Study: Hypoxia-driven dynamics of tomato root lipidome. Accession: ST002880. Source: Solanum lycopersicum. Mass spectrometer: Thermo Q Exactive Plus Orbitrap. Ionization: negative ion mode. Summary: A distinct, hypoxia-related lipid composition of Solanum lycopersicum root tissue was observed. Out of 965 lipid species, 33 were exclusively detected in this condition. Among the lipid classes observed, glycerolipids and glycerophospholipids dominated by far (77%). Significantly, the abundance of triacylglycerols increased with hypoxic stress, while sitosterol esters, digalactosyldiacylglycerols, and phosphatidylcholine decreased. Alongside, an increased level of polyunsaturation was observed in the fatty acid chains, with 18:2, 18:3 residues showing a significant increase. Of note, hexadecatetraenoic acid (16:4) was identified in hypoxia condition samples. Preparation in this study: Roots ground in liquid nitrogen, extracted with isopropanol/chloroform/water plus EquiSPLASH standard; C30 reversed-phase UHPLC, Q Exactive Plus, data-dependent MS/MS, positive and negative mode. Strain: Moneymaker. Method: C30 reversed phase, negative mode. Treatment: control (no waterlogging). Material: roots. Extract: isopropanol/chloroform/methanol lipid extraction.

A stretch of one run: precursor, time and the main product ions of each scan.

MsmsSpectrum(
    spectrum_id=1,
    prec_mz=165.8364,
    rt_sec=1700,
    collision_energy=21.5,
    ms2=[(165.836,100),(70.064,10),(70.060,8),(134.006,7),(57.974,4)]
)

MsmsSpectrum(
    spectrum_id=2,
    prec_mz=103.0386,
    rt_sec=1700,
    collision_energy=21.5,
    ms2=[(57.033,100),(103.039,28),(59.049,21),(61.987,19),(59.012,6)]
)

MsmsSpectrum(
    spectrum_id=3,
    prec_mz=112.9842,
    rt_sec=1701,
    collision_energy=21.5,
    ms2=[(68.994,100),(112.984,9),(59.049,2)]
)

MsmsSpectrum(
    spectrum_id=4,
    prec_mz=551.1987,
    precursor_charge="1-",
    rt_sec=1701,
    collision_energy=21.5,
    ms2=[(112.984,100),(68.994,11)]
)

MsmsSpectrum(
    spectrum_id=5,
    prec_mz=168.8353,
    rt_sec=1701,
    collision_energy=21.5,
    ms2=[(168.835,100),(125.096,29),(125.059,4),(71.049,3),(97.064,2),(100.966,1),(63.961,1),(58.940,1)]
)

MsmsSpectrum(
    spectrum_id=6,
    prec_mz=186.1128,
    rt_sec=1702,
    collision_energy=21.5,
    ms2=[(186.113,100),(125.096,64),(158.892,50),(142.897,32),(57.974,5),(139.888,4),(169.086,4),(127.888,3),(115.919,3),(141.904,3)]
)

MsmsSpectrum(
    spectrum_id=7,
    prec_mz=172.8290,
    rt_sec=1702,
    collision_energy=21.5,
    ms2=[(172.830,100),(111.080,30),(112.984,5),(129.878,3),(129.091,3),(78.953,2),(129.054,2),(76.957,2),(127.111,2),(59.012,2)]
)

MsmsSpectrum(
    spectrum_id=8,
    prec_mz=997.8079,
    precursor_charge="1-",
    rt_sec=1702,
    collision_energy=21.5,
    ms2=[(71.075,100),(395.389,44),(480.162,31),(865.091,29),(476.980,28),(386.316,28),(399.102,27),(340.056,26),(276.317,26),(340.867,26)]
)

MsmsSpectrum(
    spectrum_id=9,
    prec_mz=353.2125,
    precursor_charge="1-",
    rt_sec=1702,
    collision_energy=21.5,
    ms2=[(353.212,100),(353.305,3),(353.265,2),(353.345,1)]
)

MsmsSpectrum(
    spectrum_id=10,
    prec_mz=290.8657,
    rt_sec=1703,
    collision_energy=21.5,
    ms2=[(258.876,100),(164.888,11),(112.984,5),(290.866,4)]
)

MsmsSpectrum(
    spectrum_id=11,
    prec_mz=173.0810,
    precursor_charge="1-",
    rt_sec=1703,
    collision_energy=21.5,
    ms2=[(173.081,100),(111.080,66),(129.878,20),(112.984,11),(78.953,6),(129.054,5),(59.012,4),(129.091,4),(156.893,4),(155.886,4)]
)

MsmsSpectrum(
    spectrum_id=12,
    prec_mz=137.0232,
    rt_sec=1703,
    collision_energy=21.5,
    ms2=[(93.033,100),(137.023,77),(108.020,19)]
)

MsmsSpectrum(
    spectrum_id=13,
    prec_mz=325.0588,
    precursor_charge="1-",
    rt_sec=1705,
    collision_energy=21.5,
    ms2=[(325.059,100),(162.025,32),(163.032,15),(230.881,3),(273.007,1),(191.827,1),(67.916,1)]
)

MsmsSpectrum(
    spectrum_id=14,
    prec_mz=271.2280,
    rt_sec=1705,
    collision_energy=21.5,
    ms2=[(271.228,100),(112.984,71),(238.868,7),(239.868,5),(224.879,5),(134.893,4),(68.994,4),(220.186,2),(140.102,1)]
)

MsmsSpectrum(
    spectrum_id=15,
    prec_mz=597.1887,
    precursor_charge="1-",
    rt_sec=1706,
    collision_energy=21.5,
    ms2=[(158.974,100),(115.919,50),(100.932,19),(112.984,17),(325.728,3),(552.994,3),(469.442,3),(55.903,3),(214.993,3)]
)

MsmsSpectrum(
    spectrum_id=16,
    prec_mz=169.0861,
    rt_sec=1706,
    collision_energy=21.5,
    ms2=[(125.096,100),(169.086,44),(125.059,14),(71.048,8),(97.064,8),(134.864,6),(83.049,4),(101.046,4),(54.901,3)]
)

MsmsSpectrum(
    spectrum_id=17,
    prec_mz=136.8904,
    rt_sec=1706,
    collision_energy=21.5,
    ms2=[(136.891,100),(93.033,25),(51.917,2),(72.993,2)]
)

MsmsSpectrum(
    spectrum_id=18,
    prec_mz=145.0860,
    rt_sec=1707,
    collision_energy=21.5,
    ms2=[(115.919,100),(100.932,35),(101.059,14),(83.049,13),(116.919,12),(145.086,11),(99.080,8),(70.901,4),(101.932,4),(116.927,4)]
)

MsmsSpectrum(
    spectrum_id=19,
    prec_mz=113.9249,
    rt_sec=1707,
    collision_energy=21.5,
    ms2=[(69.998,100),(68.994,96),(113.925,70),(97.930,11),(59.049,6),(57.033,4)]
)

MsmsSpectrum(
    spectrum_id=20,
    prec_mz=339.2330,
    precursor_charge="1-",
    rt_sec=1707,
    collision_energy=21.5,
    ms2=[(339.233,100),(163.111,4)]
)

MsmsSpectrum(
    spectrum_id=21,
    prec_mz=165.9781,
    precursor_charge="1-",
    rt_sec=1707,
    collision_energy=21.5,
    ms2=[(165.978,100),(134.006,1),(57.974,1)]
)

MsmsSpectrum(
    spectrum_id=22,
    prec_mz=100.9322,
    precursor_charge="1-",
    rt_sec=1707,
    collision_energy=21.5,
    ms2=[(100.932,100),(57.033,2)]
)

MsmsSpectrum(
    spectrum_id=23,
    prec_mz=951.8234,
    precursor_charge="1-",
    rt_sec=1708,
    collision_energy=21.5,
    ms2=[(255.233,100),(283.264,84),(165.040,54),(642.864,49),(305.703,45),(518.521,44),(206.006,44),(139.090,40)]
)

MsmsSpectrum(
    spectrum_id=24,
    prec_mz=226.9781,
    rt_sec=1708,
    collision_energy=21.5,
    ms2=[(112.984,100),(68.994,7),(158.975,4)]
)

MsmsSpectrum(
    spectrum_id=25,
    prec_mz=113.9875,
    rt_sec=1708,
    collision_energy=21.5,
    ms2=[(68.994,100),(69.998,88),(113.988,15),(97.930,9),(59.049,5),(57.033,3)]
)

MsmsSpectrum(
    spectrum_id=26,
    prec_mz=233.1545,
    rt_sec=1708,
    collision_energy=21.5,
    ms2=[(233.153,100),(138.999,14),(201.940,7),(112.984,6),(200.939,6),(188.942,5),(159.065,3),(159.892,3),(157.883,2),(83.049,2)]
)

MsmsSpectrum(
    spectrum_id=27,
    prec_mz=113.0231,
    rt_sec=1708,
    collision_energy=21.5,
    ms2=[(68.994,100),(59.049,2)]
)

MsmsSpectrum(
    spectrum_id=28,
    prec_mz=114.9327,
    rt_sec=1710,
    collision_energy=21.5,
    ms2=[(114.933,100),(99.924,48),(68.994,37),(97.930,8),(71.012,4),(71.049,4)]
)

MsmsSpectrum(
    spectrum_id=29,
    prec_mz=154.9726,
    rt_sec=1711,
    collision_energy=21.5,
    ms2=[(112.984,100),(60.986,26),(68.994,18),(58.990,11),(154.973,2)]
)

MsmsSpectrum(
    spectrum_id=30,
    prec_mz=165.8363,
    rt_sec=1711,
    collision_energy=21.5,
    ms2=[(165.836,100),(134.006,9)]
)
